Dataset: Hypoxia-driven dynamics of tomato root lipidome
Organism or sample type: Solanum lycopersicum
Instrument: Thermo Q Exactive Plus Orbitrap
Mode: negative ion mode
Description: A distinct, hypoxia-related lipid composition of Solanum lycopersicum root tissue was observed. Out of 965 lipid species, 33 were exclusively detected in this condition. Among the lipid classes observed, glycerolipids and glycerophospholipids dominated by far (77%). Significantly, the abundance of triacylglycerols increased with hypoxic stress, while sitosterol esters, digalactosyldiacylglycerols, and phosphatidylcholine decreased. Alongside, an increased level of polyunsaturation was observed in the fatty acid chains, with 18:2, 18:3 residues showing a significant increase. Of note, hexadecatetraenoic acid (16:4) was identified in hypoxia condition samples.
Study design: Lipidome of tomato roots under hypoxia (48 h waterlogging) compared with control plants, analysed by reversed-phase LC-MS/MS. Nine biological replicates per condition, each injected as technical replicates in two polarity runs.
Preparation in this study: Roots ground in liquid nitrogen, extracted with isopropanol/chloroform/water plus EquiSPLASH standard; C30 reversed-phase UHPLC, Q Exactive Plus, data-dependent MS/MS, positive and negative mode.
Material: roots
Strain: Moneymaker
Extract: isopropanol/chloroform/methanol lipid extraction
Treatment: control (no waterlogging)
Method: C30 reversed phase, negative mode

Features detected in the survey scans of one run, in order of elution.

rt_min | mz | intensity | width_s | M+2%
11.14 | 740.487 | 1.2e5 | 6 | -
11.15 | 113.925 | 3.3e5 | 6 | -
11.15 | 100.924 | 1.6e5 | 12 | -
11.15 | 487.379 | 7.7e4 | 7 | -
11.15 | 449.364 | 5.3e4 | 6 | -
11.16 | 113.023 | 1.2e5 | 3 | -
11.16 | 112.981 | 9.5e4 | 6 | -
11.16 | 134.920 | 6.9e4 | 11 | -
11.16 | 159.040 | 5.9e4 | 22 | -
11.18 | 112.980 | 9.0e4 | 5 | -
11.20 | 149.936 | 3.6e5 | 18 | -
11.20 | 113.925 | 3.1e5 | 5 | -
11.20 | 858.467 | 1.0e5 | 16 | 53
11.20 | 871.531 | 9.0e4 | 11 | -
11.20 | 780.518 | 6.2e4 | 5 | -
11.21 | 758.471 | 7.8e4 | 7 | -
11.24 | 748.514 | 2.7e5 | 7 | 38
11.24 | 776.536 | 2.4e5 | 17 | -
11.24 | 148.918 | 6.2e4 | 24 | -
11.25 | 870.525 | 1.3e5 | 16 | -
11.25 | 160.978 | 1.2e5 | 25 | -
11.25 | 158.981 | 6.2e4 | 11 | -
11.26 | 160.973 | 3.0e5 | 24 | -
11.29 | 112.980 | 1.2e5 | 10 | -
11.30 | 100.924 | 1.6e5 | 5 | -
11.31 | 113.987 | 4.3e5 | 3 | -
11.31 | 133.922 | 3.1e5 | 20 | -
11.31 | 114.933 | 2.3e5 | 20 | -
11.31 | 101.932 | 2.3e5 | 9 | -
11.31 | 113.022 | 1.6e5 | 2 | -
11.31 | 112.945 | 1.2e5 | 5 | -
11.31 | 115.915 | 5.9e4 | 13 | -
11.31 | 115.959 | 5.5e4 | 19 | -
11.34 | 158.990 | 9.8e4 | 6 | -
11.35 | 724.493 | 2.9e5 | 7 | 9
11.35 | 160.917 | 1.2e5 | 12 | -
11.36 | 682.488 | 1.0e5 | 9 | -
11.36 | 101.940 | 9.5e4 | 11 | -
11.36 | 190.920 | 8.1e4 | 11 | -
11.36 | 101.923 | 6.5e4 | 13 | -
11.37 | 817.514 | 2.7e5 | 8 | 17
11.37 | 136.890 | 5.9e4 | 13 | -
11.38 | 142.928 | 3.4e5 | 12 | -
11.38 | 130.928 | 1.5e5 | 17 | -
11.38 | 121.028 | 1.5e5 | 32 | -
11.38 | 158.990 | 1.0e5 | 7 | -
11.38 | 218.877 | 7.2e4 | 13 | -
11.38 | 795.527 | 5.8e4 | 6 | -
11.39 | 258.901 | 4.4e5 | 6 | -
11.39 | 113.925 | 3.7e5 | 12 | -
11.39 | 133.922 | 3.3e5 | 6 | -
11.39 | 145.930 | 2.5e5 | 12 | -
11.39 | 100.924 | 2.2e5 | 8 | 25
11.39 | 134.893 | 1.9e5 | 13 | -
11.39 | 200.858 | 1.4e5 | 7 | -
11.39 | 303.898 | 1.3e5 | 7 | -
11.39 | 213.910 | 1.3e5 | 7 | -
11.39 | 199.850 | 9.9e4 | 7 | -
11.39 | 259.901 | 8.9e4 | 7 | -
11.39 | 134.921 | 8.4e4 | 14 | -
11.39 | 224.880 | 8.2e4 | 13 | -
11.39 | 728.478 | 8.2e4 | 7 | -
11.39 | 210.916 | 7.6e4 | 7 | -
11.39 | 162.892 | 7.1e4 | 10 | -
11.39 | 228.994 | 6.9e4 | 32 | -
11.39 | 336.856 | 5.7e4 | 6 | -
11.41 | 131.914 | 1.8e5 | 10 | -
11.41 | 160.934 | 7.1e4 | 7 | -
11.41 | 197.962 | 5.6e4 | 5 | -
11.41 | 160.892 | 5.4e4 | 10 | -
11.43 | 113.023 | 1.7e5 | 8 | -
11.43 | 750.507 | 1.7e5 | 6 | 13
11.43 | 173.925 | 1.5e5 | 12 | -
11.43 | 770.498 | 1.5e5 | 8 | 13
11.43 | 112.989 | 1.4e5 | 4 | -
11.43 | 216.879 | 1.0e5 | 16 | -
11.43 | 257.908 | 7.9e4 | 8 | -
11.43 | 754.539 | 5.9e4 | 8 | -
11.44 | 112.981 | 1.5e5 | 4 | -
11.44 | 796.513 | 1.4e5 | 7 | -
11.45 | 112.945 | 1.1e5 | 6 | -
11.46 | 248.960 | 9.1e4 | 7 | -
11.48 | 112.980 | 8.7e4 | 5 | -
11.51 | 146.922 | 1.0e5 | 21 | -
11.57 | 100.932 | 3.6e5 | 3 | -
11.60 | 149.936 | 2.4e5 | 6 | -
11.60 | 705.472 | 5.6e4 | 6 | -
11.62 | 889.530 | 6.0e4 | 6 | -
11.67 | 789.548 | 4.4e5 | 19 | -
11.68 | 830.573 | 8.0e4 | 16 | -
11.70 | 766.544 | 6.3e4 | 6 | -
11.76 | 889.530 | 7.5e4 | 7 | -
11.76 | 713.496 | 6.8e4 | 6 | -
11.77 | 935.520 | 6.0e4 | 5 | 35
11.79 | 742.548 | 4.5e5 | 7 | 13
11.79 | 985.610 | 3.8e5 | 7 | 20
11.79 | 947.594 | 5.7e4 | 6 | 23
11.82 | 959.595 | 4.0e5 | 7 | 22
11.82 | 856.525 | 5.4e4 | 7 | 20
11.83 | 719.487 | 1.7e5 | 19 | -
11.83 | 112.980 | 7.2e4 | 6 | -
11.85 | 578.419 | 8.1e4 | 6 | -
11.85 | 112.980 | 9.7e4 | 10 | -
11.85 | 697.472 | 9.2e4 | 16 | -
11.85 | 226.978 | 6.3e4 | 12 | -
11.86 | 113.023 | 1.3e5 | 3 | -
11.86 | 114.988 | 6.3e4 | 12 | -
11.86 | 742.476 | 5.7e4 | 14 | -
11.88 | 112.945 | 8.8e4 | 10 | -
11.90 | 669.450 | 4.3e5 | 14 | 11
11.90 | 784.513 | 2.7e5 | 7 | 14
11.90 | 741.472 | 1.1e5 | 16 | -
11.90 | 113.023 | 1.1e5 | 3 | -
11.90 | 112.987 | 8.2e4 | 11 | -
11.90 | 715.456 | 7.5e4 | 14 | -
11.90 | 158.990 | 6.1e4 | 10 | -
11.91 | 149.936 | 3.0e5 | 30 | -
11.92 | 840.545 | 3.3e5 | 6 | 14
11.92 | 814.561 | 9.4e4 | 8 | 13
11.92 | 112.980 | 8.9e4 | 9 | -
11.92 | 145.930 | 8.3e4 | 17 | -
11.93 | 758.498 | 4.6e5 | 10 | 11
11.93 | 886.535 | 3.5e5 | 5 | 23
11.93 | 145.922 | 2.6e5 | 13 | -
11.93 | 117.935 | 2.1e5 | 21 | -
11.93 | 767.531 | 1.4e5 | 7 | -
11.93 | 726.550 | 1.2e5 | 6 | 14
11.97 | 142.928 | 1.1e5 | 16 | -
11.97 | 112.946 | 5.5e4 | 4 | -
11.98 | 859.534 | 4.4e5 | 10 | 16
11.99 | 146.922 | 1.2e5 | 18 | -
12.00 | 116.919 | 3.4e5 | 36 | -
12.01 | 131.914 | 6.7e4 | 21 | -
12.01 | 429.358 | 5.8e4 | 8 | -
12.04 | 113.023 | 9.1e4 | 7 | -
12.04 | 887.438 | 5.4e4 | 17 | -
12.05 | 951.234 | 2.1e5 | 7 | 78
12.14 | 112.980 | 5.6e4 | 7 | -
12.15 | 134.893 | 2.6e5 | 10 | -
12.15 | 146.922 | 1.1e5 | 13 | -
12.15 | 136.890 | 7.9e4 | 10 | -
12.16 | 838.434 | 6.4e4 | 13 | 20
12.16 | 561.523 | 6.2e4 | 14 | -
12.19 | 830.570 | 5.5e4 | 6 | -
12.20 | 852.575 | 5.4e4 | 14 | -
12.21 | 707.487 | 1.4e5 | 5 | -
12.22 | 760.557 | 7.1e4 | 8 | 14
12.24 | 831.530 | 1.4e5 | 5 | -
12.25 | 845.428 | 1.6e5 | 16 | -
12.27 | 146.922 | 8.5e4 | 3 | -
12.28 | 742.502 | 3.3e5 | 8 | 12
12.28 | 598.505 | 2.7e5 | 6 | 9
12.29 | 113.925 | 1.3e5 | 16 | -
12.31 | 595.422 | 1.3e5 | 7 | -
12.31 | 666.493 | 8.9e4 | 6 | -
12.31 | 112.945 | 8.1e4 | 4 | -
12.32 | 113.023 | 1.1e5 | 3 | -
12.34 | 405.337 | 3.7e5 | 9 | 5
12.34 | 146.922 | 9.6e4 | 6 | -
12.35 | 753.542 | 4.2e5 | 9 | 14
12.35 | 112.980 | 8.5e4 | 10 | -
12.37 | 664.477 | 2.0e5 | 5 | -
12.37 | 596.490 | 1.9e5 | 14 | -
12.37 | 112.981 | 8.9e4 | 8 | -
12.38 | 710.467 | 1.3e5 | 6 | -
12.38 | 100.924 | 7.7e4 | 12 | -
12.38 | 756.520 | 6.2e4 | 6 | -
12.39 | 113.023 | 1.1e5 | 6 | -
12.42 | 771.518 | 1.5e5 | 15 | -
12.42 | 103.039 | 9.8e4 | 26 | -
12.42 | 835.559 | 7.1e4 | 13 | 19
12.43 | 817.570 | 7.2e4 | 13 | -
12.44 | 113.022 | 1.0e5 | 5 | -
12.46 | 231.931 | 1.7e5 | 62 | -
12.46 | 146.922 | 1.0e5 | 7 | -
12.47 | 112.980 | 1.0e5 | 6 | -
12.50 | 973.610 | 2.7e5 | 7 | 19
12.50 | 756.563 | 1.0e5 | 7 | 13
12.50 | 707.487 | 8.5e4 | 9 | -
12.52 | 859.534 | 3.9e5 | 8 | 14
12.52 | 113.925 | 1.7e5 | 8 | -
12.52 | 112.945 | 1.3e5 | 5 | -
12.53 | 117.935 | 3.2e5 | 21 | -
12.53 | 117.918 | 1.3e5 | 20 | -
12.55 | 776.545 | 1.8e5 | 9 | 13
12.56 | 173.925 | 7.1e4 | 22 | -
12.57 | 112.946 | 1.1e5 | 3 | -
12.58 | 113.925 | 2.2e5 | 4 | -
12.58 | 112.980 | 1.3e5 | 8 | -
12.58 | 798.528 | 7.5e4 | 8 | -
12.58 | 218.877 | 6.3e4 | 36 | -
12.61 | 138.018 | 1.1e5 | 28 | -
12.61 | 194.081 | 7.4e4 | 37 | -
12.61 | 873.549 | 6.5e4 | 9 | -
12.62 | 226.978 | 3.4e5 | 14 | -
12.62 | 781.548 | 6.1e4 | 8 | -
12.63 | 158.990 | 1.1e5 | 23 | -
12.63 | 786.574 | 1.1e5 | 8 | -
12.63 | 224.880 | 7.2e4 | 49 | -
12.63 | 112.989 | 6.0e4 | 21 | -
12.64 | 101.932 | 1.3e5 | 19 | -
12.66 | 142.928 | 2.0e5 | 22 | -
12.66 | 764.523 | 1.3e5 | 12 | -
12.67 | 145.930 | 1.5e5 | 19 | -
12.67 | 739.541 | 1.3e5 | 7 | -
12.67 | 160.917 | 8.6e4 | 16 | -
12.67 | 213.910 | 5.4e4 | 14 | -
12.68 | 145.922 | 4.7e5 | 19 | -
12.68 | 189.920 | 3.8e5 | 19 | -
12.68 | 156.980 | 3.5e5 | 18 | -
12.68 | 133.922 | 2.2e5 | 18 | -
12.68 | 258.901 | 2.0e5 | 13 | -
12.68 | 683.466 | 1.6e5 | 15 | -
12.68 | 118.923 | 1.6e5 | 18 | -
12.68 | 114.988 | 1.1e5 | 22 | -
12.68 | 118.925 | 9.9e4 | 18 | -
12.68 | 200.858 | 7.8e4 | 9 | -
12.69 | 149.936 | 3.5e5 | 39 | -
12.69 | 772.513 | 3.3e5 | 10 | 13
12.69 | 113.925 | 2.5e5 | 6 | -
12.69 | 112.980 | 1.5e5 | 13 | -
12.69 | 220.877 | 1.0e5 | 52 | -
12.69 | 130.928 | 1.0e5 | 21 | -
12.69 | 148.918 | 6.5e4 | 84 | -
12.69 | 433.369 | 6.2e4 | 19 | -
12.69 | 999.626 | 5.7e4 | 7 | -
12.70 | 114.933 | 1.4e5 | 19 | -
12.70 | 112.987 | 1.1e5 | 20 | -
12.70 | 131.914 | 1.1e5 | 19 | -
12.70 | 117.935 | 3.6e5 | 14 | -
12.70 | 784.513 | 2.6e5 | 9 | -
12.70 | 112.946 | 1.2e5 | 8 | -
12.72 | 793.514 | 2.1e5 | 6 | 13
12.72 | 112.981 | 1.5e5 | 10 | -
12.72 | 112.980 | 1.2e5 | 8 | -
12.73 | 113.987 | 4.2e5 | 6 | -
12.73 | 222.878 | 1.5e5 | 64 | -
12.73 | 219.878 | 1.0e5 | 64 | -
12.73 | 221.878 | 7.1e4 | 36 | -
12.74 | 774.573 | 6.3e4 | 6 | -
12.76 | 248.960 | 8.4e4 | 3 | -
12.77 | 113.023 | 1.4e5 | 4 | -
12.79 | 112.981 | 7.4e4 | 4 | -
12.81 | 149.936 | 2.7e5 | 2 | -
12.81 | 113.023 | 1.1e5 | 4 | -
12.81 | 951.490 | 5.5e4 | 8 | -
12.87 | 113.024 | 5.4e4 | 1 | -
12.89 | 112.980 | 7.0e4 | 6 | -
12.89 | 475.379 | 6.6e4 | 15 | -
12.89 | 765.549 | 6.4e4 | 14 | -
12.89 | 113.023 | 8.0e4 | 2 | -
12.91 | 764.546 | 1.3e5 | 14 | -
12.91 | 113.023 | 7.8e4 | 2 | -
12.94 | 802.639 | 8.1e4 | 13 | -
12.98 | 103.039 | 9.3e4 | 11 | -
12.98 | 756.518 | 6.6e4 | 7 | -
13.00 | 742.541 | 6.5e4 | 10 | -
13.00 | 733.503 | 5.4e4 | 7 | -
13.03 | 112.980 | 5.9e4 | 6 | -
13.05 | 113.987 | 1.8e5 | 11 | -
13.05 | 891.544 | 8.0e4 | 6 | 15
13.05 | 767.531 | 6.9e4 | 7 | -
13.06 | 688.492 | 3.9e5 | 9 | 8
13.06 | 112.981 | 6.2e4 | 4 | -
13.07 | 103.039 | 8.2e4 | 2 | -
13.08 | 112.980 | 6.1e4 | 10 | -
13.09 | 113.987 | 2.0e5 | 2 | -
13.10 | 113.023 | 1.1e5 | 4 | -
13.10 | 797.542 | 8.1e4 | 9 | 17
13.11 | 100.932 | 2.9e5 | 3 | -
13.15 | 113.987 | 2.7e5 | 4 | -
13.15 | 112.945 | 8.5e4 | 8 | -
13.16 | 117.018 | 7.9e4 | 312 | -
13.17 | 113.023 | 1.0e5 | 2 | -
13.18 | 112.980 | 8.8e4 | 6 | -
13.18 | 790.561 | 2.8e5 | 10 | 12
13.21 | 100.932 | 3.1e5 | 4 | -
13.22 | 103.039 | 9.8e4 | 13 | -
13.23 | 113.987 | 3.0e5 | 7 | -
13.23 | 642.520 | 1.5e5 | 15 | -
13.23 | 397.369 | 1.3e5 | 12 | -
13.23 | 146.922 | 1.3e5 | 53 | -
13.23 | 113.925 | 1.1e5 | 13 | -
13.23 | 673.472 | 1.1e5 | 14 | -
13.23 | 565.510 | 1.1e5 | 9 | 34
13.23 | 529.530 | 7.4e4 | 13 | -
13.24 | 159.975 | 2.9e5 | 4 | -
13.24 | 592.529 | 1.7e5 | 9 | 9
13.24 | 988.629 | 9.4e4 | 9 | -
13.24 | 600.521 | 8.0e4 | 10 | -
13.25 | 112.980 | 1.2e5 | 12 | -
13.27 | 987.626 | 1.7e5 | 8 | -
13.27 | 113.023 | 1.2e5 | 7 | -
13.27 | 143.070 | 5.6e4 | 78 | -
13.29 | 149.936 | 3.2e5 | 34 | -
13.29 | 717.471 | 1.9e5 | 16 | 15
13.29 | 117.927 | 1.6e5 | 13 | -
13.29 | 112.946 | 1.0e5 | 12 | -
13.29 | 226.978 | 1.0e5 | 7 | -
13.29 | 786.574 | 1.0e5 | 5 | 12
13.29 | 112.987 | 7.5e4 | 19 | -
13.30 | 113.987 | 3.4e5 | 8 | -
13.30 | 116.919 | 3.0e5 | 15 | -
13.30 | 697.482 | 1.0e5 | 13 | -
13.30 | 158.990 | 7.4e4 | 20 | -
13.30 | 145.930 | 6.8e4 | 13 | -
13.30 | 131.914 | 5.8e4 | 23 | -
13.31 | 112.980 | 9.6e4 | 12 | -
13.31 | 812.545 | 7.8e4 | 10 | 20
13.31 | 118.923 | 6.1e4 | 32 | -
13.32 | 112.980 | 1.1e5 | 9 | -
13.32 | 103.039 | 1.0e5 | 25 | -
13.35 | 580.495 | 1.1e5 | 8 | -
13.36 | 224.880 | 5.9e4 | 25 | -
13.36 | 134.893 | 1.3e5 | 18 | -
13.38 | 117.935 | 2.2e5 | 20 | -
13.38 | 216.879 | 9.3e4 | 26 | -
13.38 | 863.437 | 6.7e4 | 17 | 25
13.38 | 221.878 | 6.2e4 | 22 | -
13.40 | 222.878 | 1.6e5 | 25 | -
13.41 | 814.434 | 1.0e5 | 16 | -
13.42 | 116.919 | 2.7e5 | 5 | -
13.42 | 807.530 | 1.5e5 | 7 | 15
13.42 | 113.925 | 1.4e5 | 13 | -
13.42 | 220.877 | 1.0e5 | 25 | -
13.46 | 146.922 | 9.5e4 | 9 | -
13.46 | 598.505 | 6.7e4 | 7 | -
13.46 | 218.877 | 6.1e4 | 25 | -
13.48 | 116.920 | 2.4e5 | 3 | -
13.48 | 854.592 | 1.1e5 | 14 | -
13.49 | 219.878 | 1.1e5 | 24 | -
13.50 | 714.456 | 7.6e4 | 10 | -
13.51 | 855.595 | 6.1e4 | 13 | -
13.58 | 100.932 | 4.2e5 | 12 | -
13.59 | 112.980 | 7.5e4 | 6 | -
13.64 | 149.936 | 2.8e5 | 17 | -
13.66 | 743.533 | 5.7e4 | 11 | -
13.66 | 112.980 | 8.8e4 | 6 | -
13.66 | 113.024 | 6.8e4 | 3 | -
13.66 | 112.946 | 6.6e4 | 4 | -
13.68 | 112.945 | 8.2e4 | 7 | -
13.71 | 702.508 | 1.0e5 | 12 | -
13.71 | 112.980 | 7.8e4 | 5 | -
13.74 | 112.980 | 7.0e4 | 5 | -
13.75 | 773.534 | 2.7e5 | 15 | 11
13.75 | 103.039 | 9.5e4 | 6 | -
13.79 | 975.626 | 2.2e5 | 14 | 20
13.79 | 800.545 | 1.3e5 | 17 | -
13.82 | 801.548 | 6.1e4 | 17 | -
13.84 | 113.023 | 1.2e5 | 4 | -
13.84 | 113.925 | 1.2e5 | 8 | -
13.84 | 103.039 | 9.9e4 | 5 | -
13.84 | 112.981 | 8.4e4 | 8 | -
13.85 | 138.018 | 1.1e5 | 24 | -
13.86 | 987.626 | 1.1e5 | 6 | 21
13.86 | 112.980 | 1.1e5 | 9 | -
13.86 | 146.922 | 1.1e5 | 22 | -
13.88 | 248.960 | 1.1e5 | 11 | -
13.88 | 148.918 | 5.4e4 | 22 | -
13.89 | 113.023 | 1.3e5 | 2 | -
13.90 | 804.576 | 5.4e4 | 12 | -
13.90 | 113.022 | 1.0e5 | 3 | -
13.94 | 146.922 | 1.1e5 | 2 | -
13.94 | 103.039 | 9.6e4 | 26 | -
13.94 | 849.550 | 3.7e5 | 8 | 15
13.96 | 146.922 | 1.1e5 | 4 | -
13.98 | 113.023 | 1.5e5 | 3 | -
13.99 | 443.353 | 2.1e5 | 12 | -
13.99 | 708.546 | 8.0e4 | 8 | -
14.00 | 112.980 | 1.5e5 | 9 | -
14.00 | 113.925 | 1.5e5 | 6 | -
14.00 | 113.022 | 1.5e5 | 4 | -
14.00 | 837.573 | 1.2e5 | 8 | 21
14.00 | 112.944 | 1.1e5 | 3 | -
14.01 | 117.935 | 2.5e5 | 14 | -
14.01 | 158.990 | 8.8e4 | 16 | -
14.02 | 112.945 | 1.5e5 | 12 | -
14.04 | 226.978 | 3.2e5 | 10 | -
14.04 | 766.539 | 3.1e5 | 8 | 13
14.04 | 113.925 | 1.9e5 | 3 | -
14.04 | 113.024 | 1.5e5 | 4 | -
14.04 | 117.918 | 1.3e5 | 17 | -
14.04 | 731.487 | 5.4e4 | 13 | -
14.05 | 113.987 | 4.7e5 | 20 | -
14.05 | 212.910 | 4.6e5 | 37 | -
14.05 | 149.936 | 3.3e5 | 60 | -
14.05 | 685.481 | 2.8e5 | 20 | 14
14.05 | 112.980 | 1.7e5 | 11 | -
14.05 | 258.901 | 1.2e5 | 16 | -
14.05 | 100.924 | 1.1e5 | 35 | 24
14.05 | 131.914 | 8.5e4 | 17 | -
14.05 | 697.481 | 8.1e4 | 16 | -
14.06 | 112.980 | 1.3e5 | 15 | -
14.06 | 160.978 | 6.0e4 | 36 | -
14.07 | 146.922 | 1.1e5 | 14 | -
14.08 | 112.944 | 1.1e5 | 3 | -
14.11 | 113.987 | 4.0e5 | 2 | -
14.13 | 112.946 | 1.0e5 | 4 | -
14.13 | 131.914 | 9.1e4 | 4 | -
14.15 | 136.890 | 6.4e4 | 18 | -
